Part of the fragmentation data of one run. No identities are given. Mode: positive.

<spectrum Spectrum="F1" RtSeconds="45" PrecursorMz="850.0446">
<mz_values>850.0479 808.9969 808.8598 808.0027 807.8978 675.9763 543.9626 523.9534 451.9588 439.5273 396.8731 391.9324 246.9367 137.0533</mz_values>
<intensity_values>25.6 23.7 6.4 100.0 8.5 11.5 12.2 6.2 14.5 6.2 6.2 7.3 9.0 7.9</intensity_values>
</spectrum>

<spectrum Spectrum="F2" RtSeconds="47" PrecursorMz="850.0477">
<mz_values>850.0486 809.0060 808.0004 694.9886 675.9899 675.9554 583.9794 449.9713 398.8796 328.9750 277.0906 254.9729 245.9312 137.0466</mz_values>
<intensity_values>42.7 16.4 100.0 7.0 17.0 6.3 12.3 6.8 8.6 7.8 7.8 8.0 10.6 6.3</intensity_values>
</spectrum>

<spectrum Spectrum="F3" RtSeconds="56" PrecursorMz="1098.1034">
<mz_values>923.0075 922.0094 863.5448 537.1663 329.0340 291.0674 280.0281 178.1047 177.1031 177.0590 161.0800 160.0771 137.0475 133.0560</mz_values>
<intensity_values>1.5 5.4 1.1 1.1 1.4 2.7 1.5 8.7 100.0 2.9 11.8 77.8 1.4 1.2</intensity_values>
</spectrum>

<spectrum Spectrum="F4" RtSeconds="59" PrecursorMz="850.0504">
<mz_values>850.0447 808.9988 808.0040 675.9827 655.9745 604.9957 591.8057 543.9515 537.0312 460.9805 431.9502 427.9501 421.9559 371.9545</mz_values>
<intensity_values>30.1 20.1 100.0 12.9 6.0 5.8 5.6 6.2 5.6 5.6 6.0 6.6 6.0 5.6</intensity_values>
</spectrum>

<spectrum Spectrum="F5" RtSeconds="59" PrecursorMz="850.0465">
<mz_values>808.9966 807.9988 807.8398 715.5927 693.9919 675.9902 635.9645 563.9695 340.1193 299.9362 297.9660 275.9630 266.9184 245.9140</mz_values>
<intensity_values>24.0 100.0 6.5 4.9 5.7 11.0 5.8 7.2 5.1 5.3 5.7 9.7 5.8 4.9</intensity_values>
</spectrum>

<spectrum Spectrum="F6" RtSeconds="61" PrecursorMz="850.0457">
<mz_values>850.0433 810.0120 809.0098 808.0036 695.9470 693.9904 675.9820 665.2505 617.5413 563.9792 452.3090 368.9945 277.9583 208.0630</mz_values>
<intensity_values>31.6 6.0 21.3 100.0 6.0 6.9 16.3 5.2 5.2 5.2 5.2 5.0 5.2 5.2</intensity_values>
</spectrum>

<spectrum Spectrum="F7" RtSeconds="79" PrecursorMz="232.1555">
<mz_values>232.1575 228.9887 222.9948 192.9802 186.0161 185.0761 175.0867 174.9674 173.0785 173.0348 154.9381 137.0593 85.0286</mz_values>
<intensity_values>100.0 1.2 1.8 2.5 1.4 1.9 1.8 1.1 6.9 1.1 2.0 2.3 18.3</intensity_values>
</spectrum>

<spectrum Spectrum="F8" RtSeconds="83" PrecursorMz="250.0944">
<mz_values>250.0977 232.0863 190.2385 178.0167 155.9948 150.0605 137.0616 136.0642 136.0443 74.9578</mz_values>
<intensity_values>100.0 4.9 10.9 5.5 7.3 5.2 5.7 53.4 7.6 7.6</intensity_values>
</spectrum>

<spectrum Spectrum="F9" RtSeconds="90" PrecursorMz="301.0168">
<mz_values>299.1161 299.0385 257.0460 231.0542 223.0566 221.0608 206.0279 204.0363 189.0324 186.0913 186.0197 185.1327 175.0437 136.0596</mz_values>
<intensity_values>11.3 10.2 8.2 8.2 15.2 100.0 8.2 16.8 8.6 18.0 13.3 10.2 10.9 10.5</intensity_values>
</spectrum>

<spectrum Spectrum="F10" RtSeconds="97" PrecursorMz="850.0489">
<mz_values>850.0389 809.0115 808.0020 807.9076 675.9803 661.0969 636.9452 619.4332 554.2076 543.9589 336.9348 247.9322 241.0340 173.0794</mz_values>
<intensity_values>29.4 16.6 100.0 8.7 17.5 5.7 5.5 5.3 5.5 8.2 5.7 8.1 5.8 6.5</intensity_values>
</spectrum>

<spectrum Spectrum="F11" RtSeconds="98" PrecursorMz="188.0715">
<mz_values>188.0683 181.9646 157.9727 152.0385 147.0633 146.9583 146.0589 145.0898 144.0799 143.0701 139.0065 120.0817 118.0640 114.9672</mz_values>
<intensity_values>100.0 14.4 10.4 16.4 69.6 9.9 30.3 16.9 15.9 22.4 11.4 12.9 18.9 11.4</intensity_values>
</spectrum>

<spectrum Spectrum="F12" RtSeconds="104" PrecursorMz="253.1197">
<mz_values>253.1207 231.0211 229.2181 221.0342 213.0048 203.0259 195.0595 185.0103 175.0323 167.0934 166.0870 162.0951 154.8781 120.0825</mz_values>
<intensity_values>93.0 10.9 11.7 46.9 11.3 13.3 11.7 10.2 13.3 10.2 100.0 9.8 12.9 68.4</intensity_values>
</spectrum>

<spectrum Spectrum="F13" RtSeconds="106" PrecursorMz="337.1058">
<mz_values>337.1050 315.9828 313.0616 259.0435 253.1006 245.0754 241.1973 226.9669 200.9727 182.0289 151.0092 149.0148 136.0806 83.0217</mz_values>
<intensity_values>100.0 8.0 7.0 8.0 6.6 11.0 7.3 7.6 6.6 6.0 6.0 8.6 6.6 8.3</intensity_values>
</spectrum>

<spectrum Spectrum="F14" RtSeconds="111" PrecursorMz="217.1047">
<mz_values>217.1064 211.0183 210.0417 209.0424 201.0246 193.9994 193.0011 181.0366 152.1106 145.0238 130.9982 127.0088 100.9919 84.9609</mz_values>
<intensity_values>100.0 8.3 8.0 8.6 8.0 8.0 6.1 11.1 7.6 5.4 7.6 8.9 12.1 7.3</intensity_values>
</spectrum>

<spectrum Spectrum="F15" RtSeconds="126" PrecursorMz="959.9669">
<mz_values>959.9717 957.9816 940.9091 922.0229 888.3982 841.9736 791.4814 767.9271 721.9954 714.9380 696.8522 455.0154 440.3184 357.0420</mz_values>
<intensity_values>100.0 20.0 12.2 24.4 18.3 10.4 11.7 10.4 12.2 10.4 17.8 10.0 14.3 16.1</intensity_values>
</spectrum>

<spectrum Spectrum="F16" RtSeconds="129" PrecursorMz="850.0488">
<mz_values>850.0474 809.0040 808.0016 807.9022 693.9991 675.9894 544.9855 471.9368 399.9880 339.9387 272.9663 235.1082 208.9250 175.9862</mz_values>
<intensity_values>29.8 6.5 100.0 6.0 7.0 12.2 5.9 7.4 5.0 7.4 4.9 5.4 6.5 9.0</intensity_values>
</spectrum>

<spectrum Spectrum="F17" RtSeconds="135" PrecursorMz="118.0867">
<mz_values>118.0888 101.0626 94.0124</mz_values>
<intensity_values>100.0 9.5 10.2</intensity_values>
</spectrum>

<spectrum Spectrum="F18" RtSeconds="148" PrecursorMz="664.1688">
<mz_values>664.1728 662.3120 622.0374 566.1901 536.1339 515.2057 503.1792 439.1609 437.1568 261.1299 184.0972 177.0318 152.0594 136.0715</mz_values>
<intensity_values>100.0 6.7 6.9 31.4 8.6 6.9 6.6 9.2 23.3 7.1 10.0 11.4 7.4 7.8</intensity_values>
</spectrum>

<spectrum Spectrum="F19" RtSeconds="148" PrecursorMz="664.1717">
<mz_values>664.1712 568.2061 567.2014 566.1917 536.1405 535.1331 491.1559 437.1543 293.0957 261.1216 231.0456 185.0421 177.0347 114.0375</mz_values>
<intensity_values>100.0 4.3 5.7 29.6 4.8 7.2 4.2 20.0 8.3 6.9 9.9 4.8 4.7 4.8</intensity_values>
</spectrum>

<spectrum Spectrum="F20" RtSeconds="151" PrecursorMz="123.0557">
<mz_values>123.0561 97.0270</mz_values>
<intensity_values>100.0 10.6</intensity_values>
</spectrum>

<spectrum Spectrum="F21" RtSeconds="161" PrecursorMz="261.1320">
<mz_values>261.1308 197.1068 193.0024 188.9814 188.0752 187.0770 186.9579 186.0526 186.0313 182.9979 181.0590 142.1864 135.1171 86.0952</mz_values>
<intensity_values>100.0 3.0 3.7 2.5 5.0 5.3 4.3 4.7 5.5 3.2 3.2 2.3 2.0 3.8</intensity_values>
</spectrum>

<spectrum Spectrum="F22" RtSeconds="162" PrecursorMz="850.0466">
<mz_values>850.0452 809.0179 807.9991 741.0314 675.9863 675.1180 673.5525 648.0455 563.9667 486.0136 238.9431 175.9950 162.9629 97.8631</mz_values>
<intensity_values>38.5 16.2 100.0 6.0 7.3 5.7 5.0 6.0 5.7 5.0 6.4 5.4 5.2 5.5</intensity_values>
</spectrum>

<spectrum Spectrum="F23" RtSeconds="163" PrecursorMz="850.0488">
<mz_values>850.0531 809.9947 809.0001 808.0061 807.9317 732.4410 708.4991 675.9881 634.8195 451.9630 328.9669 284.9537 187.0727 135.0050</mz_values>
<intensity_values>44.3 10.7 22.1 100.0 17.1 6.1 11.1 18.2 6.1 5.6 5.4 6.1 5.4 5.8</intensity_values>
</spectrum>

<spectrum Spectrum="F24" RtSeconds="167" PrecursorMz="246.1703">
<mz_values>246.1740 216.9688 188.0253 187.0946 187.0556 179.0213 161.9590 143.0000 132.9729 86.0338 86.0209 85.0282</mz_values>
<intensity_values>100.0 16.5 8.3 17.0 9.1 7.8 10.4 17.4 9.6 13.9 13.5 21.3</intensity_values>
</spectrum>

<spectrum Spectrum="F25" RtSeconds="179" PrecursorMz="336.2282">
<mz_values>336.2271 334.2509 334.2192 328.6562 290.7682 212.0892 207.1185 206.1167 190.0360 186.1282 171.1492 143.0238 130.0919 114.0889</mz_values>
<intensity_values>100.0 8.2 5.9 7.9 6.4 5.9 9.7 30.8 5.6 8.2 10.8 6.4 6.4 9.5</intensity_values>
</spectrum>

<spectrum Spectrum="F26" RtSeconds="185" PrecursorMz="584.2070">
<mz_values>567.1995 566.1940 519.6993 512.3545 454.1422 379.1270 330.0712 326.1024 325.1081 308.0950 244.1393 232.1192 177.0275 147.0590</mz_values>
<intensity_values>49.3 92.4 48.1 46.8 100.0 43.0 54.4 53.2 78.4 45.6 49.3 54.4 43.0 57.0</intensity_values>
</spectrum>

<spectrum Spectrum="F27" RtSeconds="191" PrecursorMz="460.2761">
<mz_values>460.2760 457.9146 442.2903 442.2538 441.8601 242.1501 230.1117 224.1418 214.1567 197.1308 196.1417 136.0775 129.0688 86.0959</mz_values>
<intensity_values>100.0 21.6 18.9 25.6 23.8 39.6 20.7 24.2 31.3 22.0 22.5 33.9 37.5 40.5</intensity_values>
</spectrum>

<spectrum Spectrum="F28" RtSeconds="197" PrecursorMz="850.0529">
<mz_values>848.4177 807.9998 807.9240 693.9933 675.9764 669.5389 642.1031 523.9407 491.4831 489.9999 428.0684 391.9550 233.9710 225.1134</mz_values>
<intensity_values>6.9 100.0 13.1 7.1 9.5 6.4 6.2 8.5 6.7 6.2 6.2 7.4 5.7 7.2</intensity_values>
</spectrum>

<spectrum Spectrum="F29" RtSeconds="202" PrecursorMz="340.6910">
<mz_values>340.6920 335.3500 317.6882 312.6937 257.0366 253.1325 201.1274 190.0878 183.1269 173.1296 166.0860 146.0760 120.0833 84.0804</mz_values>
<intensity_values>100.0 6.4 6.8 6.4 5.9 6.6 6.1 6.8 6.9 15.0 11.6 5.5 14.7 6.2</intensity_values>
</spectrum>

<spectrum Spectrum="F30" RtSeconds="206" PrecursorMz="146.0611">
<mz_values>146.0626 128.0528 121.9678 118.0646</mz_values>
<intensity_values>100.0 12.0 12.9 8.3</intensity_values>
</spectrum>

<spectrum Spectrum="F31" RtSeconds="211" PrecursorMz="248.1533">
<mz_values>248.1535 243.0908 240.1133 229.2125 227.1398 226.0661 225.0919 211.1066 210.9643 182.0716 162.0162 155.1216 112.1144 87.0072</mz_values>
<intensity_values>76.5 25.3 21.7 32.0 11.7 23.1 100.0 10.3 10.3 14.6 10.7 29.9 24.2 11.7</intensity_values>
</spectrum>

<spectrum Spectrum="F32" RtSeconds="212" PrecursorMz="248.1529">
<mz_values>248.1519 225.0925 223.8713 216.1037 196.0739 186.0895 174.1674 173.0500 162.0234 144.0188 130.0491 119.0492 118.0883 111.1186</mz_values>
<intensity_values>100.0 37.0 12.8 16.2 13.2 14.0 14.0 13.2 15.7 13.6 12.8 17.0 13.2 13.6</intensity_values>
</spectrum>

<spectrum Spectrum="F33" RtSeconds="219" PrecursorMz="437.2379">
<mz_values>437.2414 432.0193 419.9456 382.7407 361.0861 358.1033 326.6817 270.0746 247.0277 210.1436 186.0919 172.0560 169.1021 167.1104</mz_values>
<intensity_values>100.0 15.2 18.9 15.2 25.3 17.5 15.2 16.1 15.7 14.7 14.7 14.7 17.5 15.2</intensity_values>
</spectrum>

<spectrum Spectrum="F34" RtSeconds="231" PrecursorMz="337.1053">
<mz_values>337.1005 310.9494 276.1774 205.0741 203.0396 201.1289 196.1077 180.1473 179.1134 169.0771 120.0858 119.0458 118.9442 94.0657</mz_values>
<intensity_values>100.0 12.1 14.4 10.2 10.2 12.1 12.1 13.0 13.5 12.6 13.0 14.4 12.1 10.2</intensity_values>
</spectrum>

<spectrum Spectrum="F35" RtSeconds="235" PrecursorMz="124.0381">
<mz_values>124.0390 110.0922 104.0258 86.0078 81.0539 80.0319 76.0829</mz_values>
<intensity_values>100.0 36.1 44.5 29.2 52.8 30.6 19.4</intensity_values>
</spectrum>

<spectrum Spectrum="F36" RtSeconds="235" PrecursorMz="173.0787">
<mz_values>173.0813 155.9707 150.0144 149.9468 145.9694 141.0331 136.0734 130.0382 128.1490 122.0197 90.9036 83.0858</mz_values>
<intensity_values>100.0 6.8 32.1 6.8 7.9 13.6 7.9 10.9 12.1 7.6 7.6 11.7</intensity_values>
</spectrum>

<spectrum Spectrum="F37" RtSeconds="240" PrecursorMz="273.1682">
<mz_values>273.1692 271.1404 269.1142 231.8757 223.0125 220.9830 212.0752 211.1396 201.9793 170.9648 169.0358 142.0230 126.9875 114.9650</mz_values>
<intensity_values>100.0 8.4 6.9 9.2 7.7 10.0 12.3 15.7 10.7 6.1 8.4 12.3 13.0 8.8</intensity_values>
</spectrum>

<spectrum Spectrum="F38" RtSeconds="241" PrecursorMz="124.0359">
<mz_values>124.0387 113.9649 84.9598 80.0511</mz_values>
<intensity_values>100.0 31.7 16.2 19.7</intensity_values>
</spectrum>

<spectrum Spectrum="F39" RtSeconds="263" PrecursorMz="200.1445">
<mz_values>200.1430 178.0017 177.0267 176.9703 176.0107 171.1064 170.0972 149.0118 141.0952 134.9698 118.0582 112.0257</mz_values>
<intensity_values>100.0 7.0 5.1 5.6 3.2 10.0 18.2 4.3 6.2 4.9 3.0 5.1</intensity_values>
</spectrum>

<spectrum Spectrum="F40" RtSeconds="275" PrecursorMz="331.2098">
<mz_values>331.2087 284.0250 269.0423 268.1064 263.0736 243.0057 232.0367 220.9670 214.9351 197.0447 161.0815 149.0603 116.0155 81.0318</mz_values>
<intensity_values>100.0 9.6 7.5 8.2 11.0 10.3 11.3 8.2 8.9 12.7 8.2 30.8 9.9 7.5</intensity_values>
</spectrum>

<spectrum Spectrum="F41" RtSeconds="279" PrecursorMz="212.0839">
<mz_values>212.0854 195.1233 192.0947 190.0003 167.1074 165.0077 151.0442 148.0746 147.0648 137.0143 134.0570 125.9774 121.0559 84.9631</mz_values>
<intensity_values>100.0 7.9 22.6 8.3 9.0 7.5 9.0 9.4 8.6 8.3 8.6 16.2 9.8 10.5</intensity_values>
</spectrum>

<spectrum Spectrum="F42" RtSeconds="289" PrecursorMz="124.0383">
<mz_values>124.0406 122.0233 121.0322 106.0337 80.0507</mz_values>
<intensity_values>100.0 35.3 41.2 70.6 50.0</intensity_values>
</spectrum>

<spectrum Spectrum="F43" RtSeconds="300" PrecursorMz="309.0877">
<mz_values>309.0913 284.7000 282.0999 281.0893 278.9491 271.2108 267.2449 263.0807 259.7282 251.2197 235.0805 217.0778 155.1250 103.8472</mz_values>
<intensity_values>69.4 16.3 11.2 43.9 10.9 10.5 11.2 100.0 11.9 10.9 19.4 17.7 11.6 13.9</intensity_values>
</spectrum>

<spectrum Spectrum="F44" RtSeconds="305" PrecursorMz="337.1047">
<mz_values>337.1041 335.2066 317.2502 299.9077 283.0779 275.9757 270.7362 257.1183 189.1606 185.9893 181.9751 174.1350 115.0009 82.0739</mz_values>
<intensity_values>100.0 19.0 22.8 12.3 13.7 17.1 12.3 12.3 12.8 14.7 15.2 11.8 11.8 14.7</intensity_values>
</spectrum>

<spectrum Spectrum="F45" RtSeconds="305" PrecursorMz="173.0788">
<mz_values>173.0809 159.0487 154.9333 150.0149 149.9334 143.9634 132.0030 114.0265 104.0081 98.9819 84.9530 74.9271</mz_values>
<intensity_values>100.0 13.3 14.2 78.0 8.3 5.5 9.2 9.2 10.1 10.1 16.1 9.6</intensity_values>
</spectrum>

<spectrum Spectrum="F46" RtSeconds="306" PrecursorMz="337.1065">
<mz_values>337.1038 335.3164 326.2679 326.2002 325.1233 315.8875 310.1230 281.0044 278.1571 277.1753 258.1173 131.0517 126.0911 104.1102</mz_values>
<intensity_values>100.0 7.8 11.7 7.8 13.9 8.5 8.9 11.4 9.3 7.5 8.9 10.3 9.3 11.4</intensity_values>
</spectrum>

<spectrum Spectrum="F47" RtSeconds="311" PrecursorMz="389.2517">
<mz_values>389.2525 387.2210 375.6807 353.2414 350.7252 335.2180 320.9831 298.0934 293.9945 269.1919 248.0100 223.0354 150.0266 129.0559</mz_values>
<intensity_values>100.0 4.7 2.9 3.3 3.2 4.0 3.0 2.7 2.9 2.7 4.7 2.7 2.7 2.7</intensity_values>
</spectrum>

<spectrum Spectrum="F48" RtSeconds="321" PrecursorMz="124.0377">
<mz_values>124.0385 80.0498</mz_values>
<intensity_values>100.0 21.7</intensity_values>
</spectrum>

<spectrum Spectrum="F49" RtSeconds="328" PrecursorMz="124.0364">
<mz_values>124.0390 121.9618 97.0171 96.0478 84.9656 80.0518</mz_values>
<intensity_values>100.0 32.1 48.2 43.2 46.9 85.2</intensity_values>
</spectrum>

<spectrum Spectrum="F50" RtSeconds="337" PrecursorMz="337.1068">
<mz_values>337.1065 335.2216 300.0614 287.1205 283.2047 268.0042 259.0863 259.0333 225.0181 222.2430 166.9899 152.0768 149.0090 113.9865</mz_values>
<intensity_values>100.0 15.3 11.3 8.6 10.3 9.0 9.3 8.3 8.3 13.6 10.0 10.6 8.0 9.6</intensity_values>
</spectrum>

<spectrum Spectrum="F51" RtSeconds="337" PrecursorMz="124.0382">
<mz_values>124.0397 107.0081 96.0426 84.9592 80.0522</mz_values>
<intensity_values>100.0 10.2 13.2 18.0 9.6</intensity_values>
</spectrum>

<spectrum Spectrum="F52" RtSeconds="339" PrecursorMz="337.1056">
<mz_values>337.1076 335.2149 328.1009 318.9678 314.2021 299.2014 293.2132 281.1259 258.1454 227.0750 203.0236 197.0084 171.0822 169.1010</mz_values>
<intensity_values>100.0 7.8 10.1 7.5 7.5 9.5 8.1 10.4 7.8 8.9 10.9 8.1 9.8 8.1</intensity_values>
</spectrum>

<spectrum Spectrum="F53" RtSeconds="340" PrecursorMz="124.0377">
<mz_values>124.0411 122.0279 96.0491</mz_values>
<intensity_values>100.0 14.7 12.4</intensity_values>
</spectrum>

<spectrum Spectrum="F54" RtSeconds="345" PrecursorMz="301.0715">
<mz_values>301.0742 299.2296 295.2065 277.0689 272.1357 268.0364 237.0293 225.1670 209.1251 179.0841 168.0088 119.0583 111.0460 85.0298</mz_values>
<intensity_values>100.0 11.7 7.0 7.3 8.7 16.8 7.3 7.6 6.8 8.7 17.3 8.1 7.6 7.3</intensity_values>
</spectrum>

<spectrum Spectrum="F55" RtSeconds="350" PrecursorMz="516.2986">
<mz_values>516.2975 498.3000 480.2766 480.1670 463.2697 462.2638 387.2056 369.1998 257.2068 159.1187 145.0987 137.0478 126.0236 120.0900</mz_values>
<intensity_values>100.0 24.6 44.3 11.5 16.0 36.4 12.6 11.5 19.3 12.0 14.0 14.8 15.7 11.5</intensity_values>
</spectrum>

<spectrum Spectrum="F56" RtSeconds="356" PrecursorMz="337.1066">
<mz_values>337.1034 335.2189 317.2038 307.1303 299.2012 281.1905 275.0032 258.9545 233.0985 190.0951 175.1433 147.1047 122.0728 95.0850</mz_values>
<intensity_values>100.0 27.0 24.6 16.1 24.2 21.3 16.6 17.1 16.6 16.6 17.1 19.4 18.0 16.1</intensity_values>
</spectrum>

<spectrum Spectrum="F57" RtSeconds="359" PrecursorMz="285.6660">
<mz_values>283.1585 274.1694 272.1509 263.1557 261.1542 260.1459 257.1145 251.1447 242.1369 233.1346 224.1256 215.1201 206.1131 187.0885</mz_values>
<intensity_values>13.2 17.6 15.5 26.7 13.0 59.3 12.4 19.2 23.8 34.2 100.0 31.1 16.6 16.1</intensity_values>
</spectrum>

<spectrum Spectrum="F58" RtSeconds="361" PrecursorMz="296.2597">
<mz_values>296.2581 279.2314 278.2549 263.8347 249.0209 237.1929 234.1293 222.9857 183.0504 182.1600 173.1240 172.1330 158.1229 103.0779</mz_values>
<intensity_values>100.0 15.0 13.0 8.0 8.6 9.3 10.6 8.3 9.6 7.3 7.6 42.2 10.0 8.6</intensity_values>
</spectrum>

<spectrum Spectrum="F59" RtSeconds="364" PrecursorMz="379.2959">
<mz_values>379.2942 362.2908 361.2879 342.2385 341.2552 338.1310 323.2458 236.0471 229.1996 213.1636 189.0912 187.0264 163.0745 109.1074</mz_values>
<intensity_values>100.0 19.4 65.3 14.1 35.5 16.9 13.7 13.3 17.3 14.1 15.7 12.9 15.3 14.9</intensity_values>
</spectrum>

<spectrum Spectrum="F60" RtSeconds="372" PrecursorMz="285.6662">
<mz_values>283.1715 272.1579 263.1523 254.1468 251.1414 245.1393 242.1362 234.1384 233.1333 224.1290 215.1229 177.0879 149.1348 131.0797</mz_values>
<intensity_values>12.4 36.8 75.0 35.4 21.3 13.3 39.8 10.1 58.8 100.0 36.3 10.6 11.2 9.8</intensity_values>
</spectrum>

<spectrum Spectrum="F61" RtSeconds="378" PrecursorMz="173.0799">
<mz_values>173.0818 167.0232 166.0045 162.0064 161.0543 151.0029 150.0148 149.9385 146.9975 143.0031 132.0052 131.9846 122.0214 119.0029</mz_values>
<intensity_values>100.0 8.7 17.4 10.1 13.0 5.3 82.6 8.7 10.6 5.8 24.2 11.1 9.7 15.9</intensity_values>
</spectrum>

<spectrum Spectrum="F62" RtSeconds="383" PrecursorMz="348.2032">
<mz_values>346.2144 327.0008 324.9830 316.9957 300.9087 267.0974 236.1553 232.9731 168.0225 151.1007 113.0619 111.0845 91.9411 81.0698</mz_values>
<intensity_values>17.3 8.3 8.0 14.7 8.7 14.7 8.0 9.9 8.7 15.4 100.0 8.3 13.1 8.7</intensity_values>
</spectrum>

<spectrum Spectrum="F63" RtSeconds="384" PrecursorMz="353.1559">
<mz_values>353.1550 351.2150 341.1912 333.2039 328.2027 313.9727 295.2249 295.0833 279.0734 261.0345 199.1501 157.1098 99.1176 90.9706</mz_values>
<intensity_values>100.0 17.8 7.8 11.7 7.8 8.5 8.2 7.5 7.5 10.0 10.7 10.3 7.5 9.3</intensity_values>
</spectrum>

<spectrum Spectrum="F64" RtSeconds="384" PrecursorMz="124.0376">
<mz_values>124.0596 124.0318 123.0549</mz_values>
<intensity_values>31.9 11.4 100.0</intensity_values>
</spectrum>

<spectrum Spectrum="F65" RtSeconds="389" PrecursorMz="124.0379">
<mz_values>124.0394 116.9729 113.0134 88.0223 84.9582 80.0506</mz_values>
<intensity_values>100.0 25.6 27.8 38.9 28.9 72.3</intensity_values>
</spectrum>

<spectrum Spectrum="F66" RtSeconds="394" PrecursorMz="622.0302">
<mz_values>622.0274 540.0031 510.6503 477.9959 456.9856 455.9794 392.9673 337.1099 331.9546 301.2224 291.9372 268.2195 260.2658 234.1202</mz_values>
<intensity_values>100.0 12.0 4.4 6.5 3.2 3.3 3.0 3.0 3.8 2.7 4.2 4.2 3.3 2.8</intensity_values>
</spectrum>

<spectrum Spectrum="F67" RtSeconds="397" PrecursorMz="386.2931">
<mz_values>386.2914 384.2574 382.2394 371.2255 349.1951 340.0051 337.2248 315.2325 267.0143 232.9930 199.1515 129.0544 121.0976 110.9703</mz_values>
<intensity_values>100.0 9.6 8.9 9.9 9.9 10.6 9.3 14.2 12.2 11.3 12.2 8.6 12.9 12.6</intensity_values>
</spectrum>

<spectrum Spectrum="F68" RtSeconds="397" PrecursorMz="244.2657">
<mz_values>244.2642 231.1149 229.1676 228.0758 227.1210 213.1051 181.0945 147.1209 130.9891 122.0865 85.1002 84.0587</mz_values>
<intensity_values>100.0 8.7 5.2 13.0 11.3 14.3 13.0 7.0 9.1 12.2 8.7 11.3</intensity_values>
</spectrum>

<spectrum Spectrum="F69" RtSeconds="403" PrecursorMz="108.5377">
<mz_values>105.0315 104.9821 96.0116 82.0174</mz_values>
<intensity_values>78.6 100.0 85.8 61.9</intensity_values>
</spectrum>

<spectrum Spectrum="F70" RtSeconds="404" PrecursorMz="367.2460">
<mz_values>367.2492 365.1994 353.7129 350.2859 337.1578 319.1904 312.2429 295.1345 237.0779 232.9841 230.0003 224.0593 205.0880 119.0925</mz_values>
<intensity_values>100.0 8.3 10.2 5.6 5.6 9.0 5.4 6.3 5.9 5.6 7.0 5.4 7.2 6.1</intensity_values>
</spectrum>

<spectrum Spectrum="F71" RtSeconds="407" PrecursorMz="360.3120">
<mz_values>360.3137 358.2816 349.1131 341.2546 307.2114 277.2241 271.2870 270.2782 230.0764 209.1397 188.1559 173.0206 118.0944 117.0577</mz_values>
<intensity_values>100.0 14.3 11.8 25.0 13.2 12.5 19.1 36.4 14.3 13.2 18.0 15.4 15.4 20.2</intensity_values>
</spectrum>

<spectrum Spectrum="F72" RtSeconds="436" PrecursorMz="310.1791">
<mz_values>310.1784 299.1661 288.1736 271.1195 252.0979 249.1832 240.1356 231.1308 173.1195 151.1146 103.0419 100.0417 99.0826 97.0634</mz_values>
<intensity_values>100.0 5.5 3.5 2.7 3.0 2.9 6.4 3.5 3.4 2.6 2.9 2.8 3.8 5.4</intensity_values>
</spectrum>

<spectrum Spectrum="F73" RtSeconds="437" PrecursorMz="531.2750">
<mz_values>531.2777 529.3588 502.7499 439.3797 439.2014 438.1935 437.1920 263.1330 186.0591 157.0549 148.9006 130.0444 119.0874 118.0876</mz_values>
<intensity_values>32.6 14.5 15.8 16.3 17.7 14.0 54.3 38.9 16.3 15.8 13.6 14.5 100.0 53.4</intensity_values>
</spectrum>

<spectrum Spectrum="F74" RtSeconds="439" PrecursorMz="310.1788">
<mz_values>310.1811 303.1858 297.1410 296.1267 293.2195 288.1303 276.2110 252.1268 239.0434 189.1640 178.9479 173.1173 111.0462 109.0967</mz_values>
<intensity_values>100.0 7.1 7.8 7.4 8.8 7.6 7.6 9.1 6.6 9.1 9.8 6.6 9.1 6.9</intensity_values>
</spectrum>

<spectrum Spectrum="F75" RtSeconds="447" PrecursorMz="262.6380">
<mz_values>254.1334 253.8621 244.1334 201.1168 190.9651 189.1290 184.0697 162.9482 149.0157 133.0648 131.0072 118.9215 104.1087 90.0462</mz_values>
<intensity_values>58.0 90.0 92.0 76.0 56.0 48.0 48.0 78.0 50.0 68.0 64.0 100.0 72.0 56.0</intensity_values>
</spectrum>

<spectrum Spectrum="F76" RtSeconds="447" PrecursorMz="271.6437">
<mz_values>263.1371 262.8206 246.9898 228.9744 221.0304 218.1541 199.0656 198.9681 194.0262 189.1288 144.1821 119.0434 104.1105 85.1059</mz_values>
<intensity_values>82.8 58.6 43.1 53.5 51.7 77.6 100.0 53.5 41.4 58.6 81.1 60.4 93.1 44.8</intensity_values>
</spectrum>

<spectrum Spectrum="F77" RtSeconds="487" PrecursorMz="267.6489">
<mz_values>261.0511 240.0936 228.9781 216.9849 215.9983 196.1368 190.9692 184.0767 181.0250 172.9517 154.9428 133.0656 111.1228 86.0983</mz_values>
<intensity_values>9.4 24.8 12.2 13.8 10.0 9.7 24.1 100.0 31.3 34.8 35.4 10.0 11.3 16.9</intensity_values>
</spectrum>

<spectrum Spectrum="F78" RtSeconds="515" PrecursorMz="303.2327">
<mz_values>303.2303 290.1603 272.1192 271.1300 263.1245 228.9804 184.0750 172.9573 163.1480 147.1129 135.1186 109.1045 104.1110 93.0732</mz_values>
<intensity_values>100.0 48.9 21.1 46.1 27.8 23.3 45.6 21.7 25.6 25.0 21.1 21.1 32.2 38.3</intensity_values>
</spectrum>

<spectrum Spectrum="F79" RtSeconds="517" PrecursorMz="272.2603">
<mz_values>272.2599 254.2442 252.1354 244.2632 235.1936 229.9863 228.9778 217.1876 190.9663 184.0733 172.9536 154.9425 118.9190 90.0540</mz_values>
<intensity_values>100.0 13.6 7.3 27.8 6.9 5.9 6.3 5.9 6.7 11.4 12.9 11.9 9.8 7.0</intensity_values>
</spectrum>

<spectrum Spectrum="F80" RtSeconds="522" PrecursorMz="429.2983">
<mz_values>429.2990 426.7937 418.2867 409.2773 396.2858 395.2848 390.2765 338.7060 264.2416 263.2387 221.1788 187.1482 169.0272 113.0001</mz_values>
<intensity_values>100.0 2.8 2.6 2.0 2.0 2.7 2.5 2.3 2.1 4.0 3.1 2.0 17.1 7.2</intensity_values>
</spectrum>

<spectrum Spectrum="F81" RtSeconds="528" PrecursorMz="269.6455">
<mz_values>255.9754 254.2463 252.2715 246.9704 244.2631 242.1897 231.9668 225.1324 201.9366 190.9570 181.0073 179.9854 172.9520 154.9373</mz_values>
<intensity_values>8.4 18.3 7.6 6.9 100.0 8.4 7.4 10.9 7.1 7.9 7.4 6.4 13.2 7.1</intensity_values>
</spectrum>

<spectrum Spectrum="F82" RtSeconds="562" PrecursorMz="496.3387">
<mz_values>496.3387 494.3580 493.3540 479.3174 478.3239 435.2822 356.3287 355.3203 341.2986 324.3273 321.3306 184.0747 134.9329 104.1089</mz_values>
<intensity_values>100.0 7.0 21.7 8.6 19.8 12.0 14.2 72.5 9.5 11.1 5.9 27.0 5.0 13.9</intensity_values>
</spectrum>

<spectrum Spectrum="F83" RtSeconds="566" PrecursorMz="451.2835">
<mz_values>435.2797 434.2739 433.2764 340.2938 339.2917 339.2482 337.2712 187.0405 170.0298 169.0276 140.0698 121.1032 113.0007 83.0887</mz_values>
<intensity_values>6.7 6.4 29.2 22.8 100.0 6.0 6.2 8.2 5.6 78.3 5.5 6.4 19.6 5.5</intensity_values>
</spectrum>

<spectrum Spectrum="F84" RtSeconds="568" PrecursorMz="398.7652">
<mz_values>398.7605 397.2643 365.3228 361.2196 357.2391 343.2025 339.2245 338.2065 337.2031 319.1897 235.0977 163.0150 151.1481 149.0099</mz_values>
<intensity_values>59.3 33.0 31.3 32.4 26.9 26.9 100.0 43.4 84.1 24.7 20.3 25.8 21.4 22.0</intensity_values>
</spectrum>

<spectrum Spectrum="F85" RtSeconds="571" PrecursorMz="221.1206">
<mz_values>221.1232 175.1024 173.0438 167.0263 161.0624 154.0680 149.0121 148.0882 130.9852 119.0821 112.9910 95.0873 82.0426 81.0660</mz_values>
<intensity_values>100.0 9.2 6.9 10.5 8.0 8.7 30.0 7.3 6.6 8.2 6.9 17.8 7.6 7.6</intensity_values>
</spectrum>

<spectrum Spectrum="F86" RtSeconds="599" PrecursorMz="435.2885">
<mz_values>435.2847 433.2628 421.2789 323.2909 313.2731 279.6942 187.0396 171.0336 170.0314 169.0259 113.0010 95.0871 83.0871 81.0702</mz_values>
<intensity_values>12.3 4.0 3.1 3.2 5.6 3.9 29.1 3.0 5.5 100.0 45.0 6.1 3.4 8.4</intensity_values>
</spectrum>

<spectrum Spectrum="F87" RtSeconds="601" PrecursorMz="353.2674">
<mz_values>353.2663 351.2312 351.1584 343.2840 333.2302 331.2979 310.3144 277.8163 265.2794 264.2692 185.0797 184.0748 125.0020 86.0969</mz_values>
<intensity_values>100.0 62.8 1.3 1.4 1.0 1.6 1.2 1.0 2.5 11.6 1.6 13.3 1.5 1.2</intensity_values>
</spectrum>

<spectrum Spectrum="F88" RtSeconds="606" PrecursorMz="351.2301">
<mz_values>351.2300 349.2675 349.2095 344.2919 343.7917 343.2873 308.1993 266.2790 265.2731 264.2693 185.0735 184.0743 95.0856 86.0980</mz_values>
<intensity_values>18.5 4.3 5.2 5.4 5.6 52.1 3.8 4.8 6.9 79.6 9.6 100.0 5.0 3.9</intensity_values>
</spectrum>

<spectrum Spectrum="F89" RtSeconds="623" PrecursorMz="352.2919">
<mz_values>349.3298 344.2982 343.7890 343.2868 331.2935 315.2432 266.2709 265.2762 264.2700 256.2604 184.0744 124.9990 95.0865 86.0983</mz_values>
<intensity_values>3.7 4.1 15.8 36.8 2.8 3.7 4.2 7.6 66.9 6.8 100.0 13.8 6.8 8.1</intensity_values>
</spectrum>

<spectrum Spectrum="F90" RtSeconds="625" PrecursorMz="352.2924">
<mz_values>350.3033 344.2867 343.2891 331.3035 265.2734 264.2698 222.2307 185.0792 184.0747 184.0418 137.1295 124.9993 85.1003 83.0842</mz_values>
<intensity_values>4.3 5.0 7.3 3.1 10.5 43.1 2.8 6.1 100.0 2.6 2.8 5.5 3.1 3.1</intensity_values>
</spectrum>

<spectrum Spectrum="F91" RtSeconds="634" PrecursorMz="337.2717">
<mz_values>337.2711 335.3155 335.2509 334.9995 281.2137 271.9870 271.0567 215.1073 210.9739 205.1418 175.1125 157.0440 130.1590 123.0335</mz_values>
<intensity_values>100.0 3.9 19.6 5.2 3.9 7.1 3.9 5.0 3.5 9.9 5.8 5.2 3.9 5.4</intensity_values>
</spectrum>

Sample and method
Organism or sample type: Mus musculus
Mass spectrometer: maXis
Material: colon
Treatment: saline, Streptococcus
Project: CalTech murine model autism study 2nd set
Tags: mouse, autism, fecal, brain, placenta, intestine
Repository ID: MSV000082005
